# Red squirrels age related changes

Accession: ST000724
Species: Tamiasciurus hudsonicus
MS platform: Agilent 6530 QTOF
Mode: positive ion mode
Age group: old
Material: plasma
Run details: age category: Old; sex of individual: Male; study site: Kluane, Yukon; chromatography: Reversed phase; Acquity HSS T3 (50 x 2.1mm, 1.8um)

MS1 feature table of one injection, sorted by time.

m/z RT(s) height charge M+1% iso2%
553.258 748 3.8e3 1 32 -
551.246 749 9.1e3 1 29 -
181.122 749 6.2e3 1 16 -
199.133 749 4.5e3 1 20 -
317.211 749 3.9e3 1 22 -
353.232 749 3.4e3 1 30 -
184.990 749 4.3e3 - - -
383.169 750 5.5e3 1 23 -
308.153 750 4.8e3 1 32 -
262.148 750 3.9e3 - - -
537.268 751 4.0e3 1 33 20
303.232 752 3.4e3 - - -
209.117 753 2.7e3 - - -
191.107 754 9.6e3 1 20 -
249.146 755 2.7e3 - - -
221.114 756 3.7e3 - - -
451.159 757 9.6e3 1 26 -
431.124 757 6.1e3 - - -
107.086 757 5.4e3 - - -
235.133 757 4.8e3 1 19 -
330.169 757 2.8e3 - - -
311.150 758 1.1e4 - - -
329.161 758 9.1e3 - - -
366.146 758 6.4e3 2 34 -
93.070 758 5.8e3 1 9 -
385.129 758 5.0e3 1 24 -
547.217 758 4.5e3 - - -
400.084 758 4.2e3 - - -
731.280 758 3.8e3 - - -
533.238 758 3.4e3 - - -
747.251 758 3.0e3 1 48 38
153.127 758 1.8e4 1 13 -
715.314 758 1.4e4 1 35 15
347.172 758 1.3e4 1 23 -
401.091 758 9.4e3 1 20 20
299.201 758 4.9e3 1 23 -
293.140 758 4.3e3 - - -
349.200 758 3.6e3 - - -
331.190 758 3.5e3 1 33 -
391.136 758 3.2e3 1 25 -
171.137 758 2.9e3 - - -
141.013 758 2.7e3 - - -
713.289 761 1.4e4 2 69 -
439.232 761 4.1e3 1 39 -
537.265 761 7.9e3 1 28 9
724.280 761 4.7e3 2 75 -
225.113 761 4.0e3 1 21 -
243.079 762 1.7e4 1 11 -
265.061 762 1.6e4 1 11 -
565.258 762 3.8e3 1 32 -
495.260 763 5.2e3 1 37 -
535.252 763 1.6e4 1 35 -
283.206 763 1.3e4 1 27 -
477.249 763 9.6e3 1 30 11
530.296 764 2.9e3 - - -
184.990 764 3.6e3 - - -
200.164 764 3.2e3 - - -
492.233 766 3.7e3 - - -
551.245 766 7.4e3 1 33 23
184.989 766 4.1e3 - - -
397.151 766 2.7e3 - - -
317.211 767 5.5e3 1 27 -
491.228 767 1.3e4 - - -
531.222 767 7.5e3 1 37 -
167.142 767 4.4e3 1 20 -
493.243 767 3.8e3 - - -
297.184 767 3.5e3 - - -
383.169 768 1.1e4 1 19 -
315.196 768 1.0e4 1 25 -
143.963 770 3.9e3 - - -
559.653 772 1.1e4 3 94 -
535.251 773 1.1e4 1 32 -
383.169 776 7.1e3 - - -
549.230 776 4.3e3 1 31 -
184.992 776 3.8e3 - - -
343.176 776 3.3e3 - - -
457.223 776 6.8e3 1 24 -
439.212 776 3.8e3 1 31 -
533.236 777 1.4e4 1 28 -
281.190 777 1.1e4 1 18 -
547.215 777 3.7e3 1 34 -
299.200 777 4.6e3 - - -
263.179 777 4.0e3 - - -
316.195 777 2.9e3 - - -
297.184 778 3.1e3 - - -
202.147 779 4.5e3 - - -
225.119 779 2.8e3 - - -
224.128 779 5.1e3 - - -
235.096 779 4.2e3 - - -
221.116 780 4.1e3 1 15 -
139.111 780 3.3e3 - - -
157.122 780 3.2e3 - - -
250.106 781 4.1e3 - - -
614.578 781 2.8e3 - - -
209.117 784 3.3e3 - - -
107.029 784 3.2e3 - - -
379.213 785 4.1e3 - - -
166.087 785 3.5e3 - - -
238.106 786 1.5e4 - - -
253.177 786 4.4e3 - - -
158.118 786 2.9e3 - - -
299.198 787 2.6e3 - - -
441.228 787 8.0e3 1 34 -
551.223 787 5.4e3 - - -
371.171 787 3.7e3 - - -
495.259 787 3.2e3 1 30 -
283.206 788 1.6e4 1 25 -
459.238 788 1.4e4 1 30 9
265.195 788 7.6e3 1 27 -
301.215 788 3.7e3 - - -
531.221 788 1.2e4 1 32 -
184.990 789 4.1e3 - - -
167.142 790 4.2e3 - - -
207.136 790 9.2e3 1 17 -
225.111 790 7.5e3 1 14 -
193.159 791 1.6e4 1 16 -
175.148 791 7.2e3 1 16 -
469.206 791 4.4e3 1 34 53
135.117 791 3.5e3 - - -
209.120 791 3.1e3 - - -
249.116 791 2.9e3 - - -
185.117 791 3.7e3 - - -
493.243 792 3.0e3 1 35 -
561.232 792 7.3e3 1 32 18
539.250 792 6.9e3 1 34 11
345.206 792 4.1e3 1 27 -
184.989 793 4.3e3 - - -
521.240 793 4.2e3 1 34 -
292.191 797 6.6e3 - - -
156.139 797 5.6e3 - - -
184.134 797 3.6e3 - - -
160.133 797 3.0e3 - - -
245.072 798 3.9e3 - - -
141.062 798 3.5e3 - - -
245.077 799 4.1e3 - - -
203.147 799 2.6e3 - - -
166.087 800 7.8e3 - - -
237.112 801 8.3e3 1 13 -
197.119 801 3.2e3 - - -
288.127 802 3.8e3 1 21 -
535.250 804 3.6e3 1 37 -
337.236 804 3.3e3 1 33 -
533.236 805 2.8e3 1 38 -
221.116 806 3.6e3 - - -
181.122 806 3.1e3 - - -
317.211 807 3.0e3 1 27 -
110.009 810 4.6e3 - - -
326.207 811 2.9e3 - - -
227.126 811 2.6e3 - - -
400.270 812 5.2e3 1 32 -
251.131 812 2.9e3 - - -
295.157 813 3.3e3 - - -
547.215 814 7.7e3 1 31 -
349.204 814 4.6e3 1 26 15
331.195 814 4.1e3 - - -
542.261 814 3.5e3 - - -
149.003 816 2.9e3 - - -
383.184 816 6.7e3 1 26 15
315.135 817 2.7e3 - - -
285.222 819 5.3e3 - - -
225.115 819 3.0e3 - - -
479.263 819 4.7e3 1 32 -
553.236 819 3.3e3 - - -
157.122 820 2.8e3 - - -
532.312 821 5.6e3 - - -
303.232 822 1.3e4 1 24 -
183.138 822 1.1e4 1 13 -
123.117 822 4.1e3 1 11 -
321.243 822 3.8e3 1 33 -
201.147 822 3.1e3 - - -
214.090 822 6.9e3 - - -
165.127 822 5.8e3 1 19 -
236.072 822 5.6e3 - - -
167.141 822 3.0e3 - - -
383.171 823 1.0e4 1 21 -
184.989 823 4.4e3 - - -
378.213 823 2.7e3 1 27 -
356.244 824 4.5e3 - - -
477.249 824 9.8e3 1 31 -
535.252 824 9.7e3 1 29 -
319.227 825 5.9e3 1 24 -
301.215 825 4.9e3 1 25 -
187.133 826 1.8e4 1 13 -
253.142 826 4.8e3 - - -
127.111 826 3.8e3 - - -
314.234 826 3.1e3 - - -
109.101 826 3.0e3 - - -
197.115 827 1.1e4 1 12 -
169.123 827 5.0e3 - - -
249.112 827 3.0e3 - - -
549.237 828 2.6e3 1 35 -
411.200 829 1.3e4 1 26 8
177.163 829 4.0e3 - - -
195.173 829 2.9e3 - - -
403.231 831 3.9e3 - - -
459.237 833 6.5e3 1 33 -
517.242 833 8.3e3 1 32 25
283.205 833 7.5e3 1 23 -
441.228 833 4.2e3 - - -
385.200 834 4.1e3 - - -
